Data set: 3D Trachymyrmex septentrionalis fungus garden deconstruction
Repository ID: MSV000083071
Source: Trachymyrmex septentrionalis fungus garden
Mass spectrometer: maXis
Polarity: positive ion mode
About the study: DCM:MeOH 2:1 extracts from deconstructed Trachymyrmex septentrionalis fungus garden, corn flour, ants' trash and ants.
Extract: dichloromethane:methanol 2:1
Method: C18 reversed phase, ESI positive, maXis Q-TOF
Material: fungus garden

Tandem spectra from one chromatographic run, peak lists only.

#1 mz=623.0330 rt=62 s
large, > 50 % | 623.032; 540.006
medium, 10–50 % | 477.991; 558.017; 475.992; 393.971; 455.986; 413.976; 415.974; 541.008
small, ≤ 10 % | 331.954; 351.960; 457.983; 289.941

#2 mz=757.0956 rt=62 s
large, > 50 % | 644.010
medium, 10–50 % | 645.018; 136.073
small, ≤ 10 % | 646.011; 140.071; 622.038; 322.122; 444.921; 219.023; 542.112; 410.780; 303.109

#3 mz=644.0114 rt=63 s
large, > 50 % | 644.009
medium, 10–50 % | 602.020; 602.061
small, ≤ 10 % | 617.964; 603.016; 582.015; 264.930; 636.836; 204.958; 324.142; 514.153; 457.979; 274.123; 539.982

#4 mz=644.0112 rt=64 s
large, > 50 % | 644.014
medium, 10–50 % | 602.010; 582.027; 455.986
small, ≤ 10 % | 583.027; 318.198; 562.020; 247.091; 174.063; 603.020; 640.916; 622.032; 214.080; 221.067

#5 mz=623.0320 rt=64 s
large, > 50 % | 623.032; 540.006
medium, 10–50 % | 477.990; 558.017; 475.992; 393.971; 455.988; 415.973; 413.977; 541.010
small, ≤ 10 % | 331.954; 351.959; 457.981; 289.942

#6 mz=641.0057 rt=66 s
large, > 50 % | 602.022
medium, 10–50 % | 641.008
small, ≤ 10 % | 603.021; 477.993; 331.227; 378.038; 537.995; 540.002; 604.023; 494.002; 637.981; 204.059; 310.958; 337.213

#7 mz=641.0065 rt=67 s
large, > 50 % | 602.023
medium, 10–50 % | 603.034
small, ≤ 10 % | 641.004; 125.996; 477.988; 582.042; 540.014; 558.018; 348.178; 560.999; 517.999; 384.947; 395.219; 332.043

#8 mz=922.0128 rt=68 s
large, > 50 % | 922.011
small, ≤ 10 % | 339.132; 644.005; 622.057; 288.831; 220.029; 399.905; 678.980; 594.969; 255.010; 303.076; 245.051; 257.106; 790.011

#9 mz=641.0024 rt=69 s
large, > 50 % | 602.026
medium, 10–50 % | 641.002
small, ≤ 10 % | 455.986; 584.019; 540.004; 562.017; 186.966; 604.046; 311.004; 306.983; 210.045; 622.040; 316.944; 576.049

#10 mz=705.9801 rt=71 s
large, > 50 % | 644.011; 705.981
medium, 10–50 % | 602.015; 582.014; 645.029
small, ≤ 10 % | 622.044; 310.940; 703.987; 347.889; 622.970

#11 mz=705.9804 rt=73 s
large, > 50 % | 644.008; 705.979
medium, 10–50 % | 602.021; 685.983; 645.007; 643.911
small, ≤ 10 % | 517.999; 540.019; 582.015; 622.026; 603.034; 582.054; 230.071; 537.995

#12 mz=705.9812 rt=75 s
large, > 50 % | 644.014
medium, 10–50 % | 705.978; 602.026; 685.974
small, ≤ 10 % | 645.019; 582.022; 603.024; 643.909; 393.962; 622.009; 657.987; 486.967; 517.995; 227.114

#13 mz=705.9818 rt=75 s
large, > 50 % | 644.013; 705.991
medium, 10–50 % | 602.031; 645.014; 685.980; 582.012
small, ≤ 10 % | 622.045; 665.976; 603.058; 518.018; 601.832; 686.201; 593.968; 352.818

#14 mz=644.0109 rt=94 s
large, > 50 % | 644.010; 602.017
medium, 10–50 % | 582.011; 603.036; 540.004
small, ≤ 10 % | 393.968; 517.999; 639.964; 637.975; 233.010; 541.993; 313.001; 186.956; 521.996

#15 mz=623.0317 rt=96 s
large, > 50 % | 623.031; 540.006
medium, 10–50 % | 477.989; 558.017; 475.994; 393.970; 455.987; 413.977; 415.973; 541.008; 331.953
small, ≤ 10 % | 289.943; 351.961; 457.985

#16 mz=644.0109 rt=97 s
large, > 50 % | 644.005; 602.022
medium, 10–50 % | 582.015; 455.993; 603.034
small, ≤ 10 % | 393.966; 637.968; 619.957; 135.078; 601.960; 518.020; 540.007; 617.953; 500.056

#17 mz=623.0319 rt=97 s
large, > 50 % | 623.032; 540.006
medium, 10–50 % | 477.989; 558.016; 475.994; 393.972; 455.987; 413.976; 415.973; 541.009; 331.955
small, ≤ 10 % | 351.959; 289.944; 457.984

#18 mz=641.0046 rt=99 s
large, > 50 % | 602.024
medium, 10–50 % | 641.000; 603.022; 601.958
small, ≤ 10 % | 540.013; 144.101; 604.027; 125.971; 368.143; 562.004; 333.002; 510.221; 352.938; 582.020

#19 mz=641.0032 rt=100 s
large, > 50 % | 602.027
medium, 10–50 % | 603.033
small, ≤ 10 % | 582.025; 309.996; 518.010; 456.011; 540.001; 637.974; 622.040; 206.160; 290.119; 255.181; 578.261; 623.963

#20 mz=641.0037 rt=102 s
large, > 50 % | 602.021
medium, 10–50 % | 603.023; 393.981
small, ≤ 10 % | 540.029; 310.177; 518.006; 251.066; 631.512; 563.919; 539.020; 541.021; 136.080; 342.015; 607.094

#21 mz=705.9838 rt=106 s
large, > 50 % | 644.009
medium, 10–50 % | 705.980; 602.024; 582.016; 617.974
small, ≤ 10 % | 540.003; 562.198; 591.961; 494.875; 644.995; 645.990; 416.076; 504.121; 622.028

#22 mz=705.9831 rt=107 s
large, > 50 % | 644.013
medium, 10–50 % | 705.983; 602.027
small, ≤ 10 % | 645.003; 582.015; 685.959; 603.017; 562.014; 540.007; 313.138; 693.283; 373.973; 518.014; 568.622

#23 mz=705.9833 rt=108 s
large, > 50 % | 644.012
medium, 10–50 % | 602.025; 705.988; 645.007; 622.038
small, ≤ 10 % | 601.937; 685.951; 685.996; 603.020; 582.026; 677.967; 622.993; 278.124; 310.175

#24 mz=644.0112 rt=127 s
large, > 50 % | 644.012; 602.023
medium, 10–50 % | 582.023; 603.029; 617.972; 538.006
small, ≤ 10 % | 307.960; 373.964; 639.976; 637.978; 542.009; 167.124; 538.127; 265.946

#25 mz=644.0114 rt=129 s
large, > 50 % | 644.012; 602.022
medium, 10–50 % | 603.031; 582.015; 456.001; 539.982; 637.985
small, ≤ 10 % | 604.022; 518.004; 617.954; 641.028; 371.905; 377.127; 599.782

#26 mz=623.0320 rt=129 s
large, > 50 % | 623.032; 540.006
medium, 10–50 % | 477.989; 558.017; 475.993; 393.970; 455.987; 413.976; 415.972; 541.007
small, ≤ 10 % | 331.955; 351.959; 457.982; 353.956

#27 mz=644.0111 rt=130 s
large, > 50 % | 644.015; 602.025
medium, 10–50 % | 603.031; 518.018; 639.970
small, ≤ 10 % | 204.972; 542.991; 455.995; 637.962; 539.991; 434.979; 601.865; 520.003; 601.956

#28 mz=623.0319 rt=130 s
large, > 50 % | 623.031; 540.006
medium, 10–50 % | 477.989; 558.017; 475.992; 393.970; 455.986; 415.972; 413.976; 331.954; 541.009
small, ≤ 10 % | 351.960; 289.944; 457.982

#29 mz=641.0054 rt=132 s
large, > 50 % | 602.019
medium, 10–50 % | 540.006
small, ≤ 10 % | 603.007; 537.997; 562.004; 582.023; 583.036; 518.010; 455.988; 159.099; 639.481; 208.073; 243.141; 558.030

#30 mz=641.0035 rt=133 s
large, > 50 % | 602.021
medium, 10–50 % | 641.004
small, ≤ 10 % | 604.041; 540.015; 603.021; 518.003; 339.007; 583.027; 298.001; 120.080; 495.994; 254.945; 357.206; 358.029

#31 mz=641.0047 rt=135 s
large, > 50 % | 602.027
medium, 10–50 % | 603.024; 641.003
small, ≤ 10 % | 538.029; 582.030; 540.011; 637.969; 478.003; 533.158; 326.061; 409.214; 393.983; 228.078; 408.143

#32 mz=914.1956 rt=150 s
large, > 50 % | 293.172
medium, 10–50 % | 294.176; 644.014
small, ≤ 10 % | 291.159; 554.647; 301.066; 293.118; 645.031; 445.530; 326.156; 295.164; 207.122; 277.137; 599.630

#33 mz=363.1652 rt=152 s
large, > 50 % | 363.161
medium, 10–50 % | 305.157; 204.088
small, ≤ 10 % | 116.073; 176.094; 306.161; 186.077; 130.051; 301.073; 128.107; 178.054; 136.077; 220.098; 361.224

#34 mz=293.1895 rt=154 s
large, > 50 % | 202.109
medium, 10–50 % | 102.093; 145.050; 123.118; 203.112
small, ≤ 10 % | 193.141; 124.121; 136.076; 284.186; 128.106; 103.099; 228.124; 120.083; 162.080

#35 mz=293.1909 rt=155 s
large, > 50 % | 202.107
medium, 10–50 % | 102.093; 123.119; 145.050; 203.110
small, ≤ 10 % | 193.137; 228.123; 284.188; 128.109; 124.121; 291.163; 184.169; 162.080; 204.116

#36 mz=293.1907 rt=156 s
large, > 50 % | 202.108
medium, 10–50 % | 102.094; 145.050; 123.118; 203.111
small, ≤ 10 % | 136.075; 228.127; 162.076; 124.122; 193.137; 128.109; 223.050; 103.098

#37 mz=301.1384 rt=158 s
large, > 50 % | 144.104
medium, 10–50 % | 98.099; 159.091; 209.130; 142.050; 257.098; 170.061
small, ≤ 10 % | 96.044; 160.098; 216.117; 177.105; 217.119; 132.077; 132.107

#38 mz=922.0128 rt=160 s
large, > 50 % | 922.017
small, ≤ 10 % | 301.074; 288.083; 235.109; 677.989; 248.078; 155.989; 183.151; 635.147; 644.031; 854.973; 622.034; 652.506; 303.130

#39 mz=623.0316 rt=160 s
large, > 50 % | 540.006; 623.032
medium, 10–50 % | 477.989; 558.017; 393.970; 475.993; 455.988; 415.972; 413.976; 541.009; 331.953
small, ≤ 10 % | 351.960; 457.984; 289.943

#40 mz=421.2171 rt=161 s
large, > 50 % | 262.128; 144.102
medium, 10–50 % | 133.051; 363.165; 276.143; 263.128; 244.117; 98.098
small, ≤ 10 % | 258.137; 305.158; 230.141; 264.137; 220.094; 364.160

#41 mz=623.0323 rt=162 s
large, > 50 % | 540.006; 623.031
medium, 10–50 % | 477.990; 558.016; 475.993; 393.970; 455.987; 413.977; 415.972; 331.954; 541.008
small, ≤ 10 % | 351.959; 289.942; 457.982

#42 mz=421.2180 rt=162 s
large, > 50 % | 262.128; 144.103
medium, 10–50 % | 363.164; 133.050; 244.118; 263.136; 276.141; 220.096
small, ≤ 10 % | 145.110; 178.045; 98.099; 305.154; 258.126; 216.117

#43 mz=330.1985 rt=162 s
large, > 50 % | 237.136; 166.061
medium, 10–50 % | 261.133; 279.145; 116.072; 233.141; 116.110; 110.073; 220.108; 213.123; 251.152; 209.142
small, ≤ 10 % | 164.115; 138.066

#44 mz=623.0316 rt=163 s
large, > 50 % | 540.006; 623.033
medium, 10–50 % | 477.989; 558.017; 393.971; 475.993; 455.987; 413.977; 415.972; 331.954; 541.009; 351.960
small, ≤ 10 % | 289.943; 457.983

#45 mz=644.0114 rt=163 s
large, > 50 % | 602.026
medium, 10–50 % | 644.013; 455.990; 603.027; 582.008
small, ≤ 10 % | 601.978; 518.010; 310.170; 427.260; 338.208; 320.092; 209.089; 604.030; 169.103

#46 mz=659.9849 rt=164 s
large, > 50 % | 310.174; 213.124
medium, 10–50 % | 237.131; 214.124; 350.211; 311.182; 602.018; 376.191; 195.112
small, ≤ 10 % | 312.185; 166.064; 229.122; 279.139; 138.067

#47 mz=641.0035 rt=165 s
large, > 50 % | 602.028
medium, 10–50 % | 601.967; 603.039; 171.116; 582.025
small, ≤ 10 % | 302.148; 520.004; 518.010; 213.128; 538.006; 298.202; 639.254; 200.137; 444.170

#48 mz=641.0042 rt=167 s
large, > 50 % | 602.029
medium, 10–50 % | 641.005; 603.036
small, ≤ 10 % | 599.394; 218.118; 183.078; 213.127; 604.303; 211.143; 301.103; 212.118; 503.991; 288.138; 374.164

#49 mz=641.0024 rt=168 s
large, > 50 % | 602.025
medium, 10–50 % | 641.011; 603.030; 455.979
small, ≤ 10 % | 582.022; 313.126; 213.134; 184.107; 637.982; 518.007; 485.834; 538.005; 458.029; 387.146

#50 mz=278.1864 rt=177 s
large, > 50 % | 202.108
medium, 10–50 % | 258.170; 216.121; 123.116; 145.048; 120.083; 99.047; 140.145; 159.067
small, ≤ 10 % | 102.092; 233.136; 213.923; 115.041; 217.126

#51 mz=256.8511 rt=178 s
large, > 50 % | 202.108
medium, 10–50 % | 102.093; 123.118; 145.050; 128.109; 162.075; 186.103
small, ≤ 10 % | 110.053; 95.083; 203.110; 126.054; 145.074; 110.072; 212.108

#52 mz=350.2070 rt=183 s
large, > 50 % | 202.108; 216.122
medium, 10–50 % | 159.066; 123.119; 143.094; 145.051
small, ≤ 10 % | 245.150; 192.070; 324.216; 227.137; 115.040; 176.092; 203.112; 190.054

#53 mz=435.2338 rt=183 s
large, > 50 % | 133.050; 276.143
medium, 10–50 % | 202.108; 258.136; 144.104; 102.090; 145.051; 99.099; 234.112; 110.073
small, ≤ 10 % | 162.070; 127.028; 115.040; 195.112

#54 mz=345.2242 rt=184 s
large, > 50 % | 345.225
small, ≤ 10 % | 185.164; 123.117; 145.051; 105.071; 245.189; 235.155; 221.029; 285.103; 102.097; 335.216; 110.104; 173.128; 257.143

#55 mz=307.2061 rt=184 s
large, > 50 % | 202.107; 116.108; 216.124
medium, 10–50 % | 123.118; 145.051; 159.064; 200.146; 203.109
small, ≤ 10 % | 99.046; 117.112; 115.044; 198.186; 228.125; 162.079

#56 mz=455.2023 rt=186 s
large, > 50 % | 178.087; 296.113; 132.082
medium, 10–50 % | 179.091; 278.100
small, ≤ 10 % | 120.083; 297.117; 105.073; 291.171; 250.107; 217.172; 119.033; 133.082; 455.206

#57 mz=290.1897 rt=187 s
large, > 50 % | 202.108
medium, 10–50 % | 145.050; 102.091; 123.118; 203.110; 228.121
small, ≤ 10 % | 143.095; 227.139; 110.074; 245.163; 99.046; 212.079; 284.182; 256.064

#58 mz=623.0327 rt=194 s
large, > 50 % | 623.031; 540.006
medium, 10–50 % | 477.988; 558.016; 475.993; 393.971; 455.987; 413.976; 415.971; 331.953; 541.008
small, ≤ 10 % | 351.959; 289.944; 457.985

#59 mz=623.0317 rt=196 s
large, > 50 % | 540.006; 623.032
medium, 10–50 % | 477.989; 558.018; 475.994; 393.971; 455.987; 415.970; 413.977; 541.008
small, ≤ 10 % | 331.953; 351.961; 457.983; 353.955

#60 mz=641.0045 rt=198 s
large, > 50 % | 602.020
medium, 10–50 % | 640.996; 603.033; 213.124
small, ≤ 10 % | 639.354; 639.280; 601.955; 469.068; 162.023; 638.208; 216.084; 284.125; 604.024; 219.090
